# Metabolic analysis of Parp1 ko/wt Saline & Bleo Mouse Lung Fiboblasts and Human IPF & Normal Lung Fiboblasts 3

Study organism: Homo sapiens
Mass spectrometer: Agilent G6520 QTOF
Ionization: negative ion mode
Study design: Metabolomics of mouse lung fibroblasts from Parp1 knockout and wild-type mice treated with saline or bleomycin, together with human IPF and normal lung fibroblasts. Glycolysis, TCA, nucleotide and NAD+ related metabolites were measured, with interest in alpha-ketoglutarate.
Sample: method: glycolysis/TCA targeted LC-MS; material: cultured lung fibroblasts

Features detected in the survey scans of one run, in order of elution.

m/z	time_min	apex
882.021	18.46	6.3e2
263.047	18.46	5.4e2
257.817	18.48	6.6e2
171.137	18.49	9.8e2
422.007	18.49	8.2e2
174.987	18.49	6.2e2
384.965	18.49	6.0e2
259.019	18.51	6.6e2
276.930	18.51	5.6e2
595.977	18.53	8.2e2
273.880	18.53	5.9e2
260.918	18.53	5.8e2
156.944	18.53	5.3e2
176.985	18.53	5.0e2
121.032	18.56	7.8e2
227.199	18.56	6.6e2
299.004	18.58	7.7e2
1034.986	18.58	6.8e2
967.993	18.59	8.5e2
208.071	18.59	7.3e2
284.264	18.61	8.3e2
155.946	18.61	6.5e2
396.863	18.61	6.1e2
709.942	18.61	5.9e2
270.935	18.61	5.9e2
728.995	18.61	5.5e2
263.051	18.63	6.6e2
513.297	18.63	5.2e2
209.066	18.63	5.1e2
259.921	18.64	5.1e2
257.924	18.66	9.3e2
470.253	18.66	5.6e2
281.245	18.66	5.0e2
235.179	18.68	6.8e2
661.370	18.68	5.9e2
331.920	18.68	5.1e2
227.201	18.69	1.1e3
1176.235	18.69	9.9e2
335.901	18.69	5.7e2
337.894	18.71	5.6e2
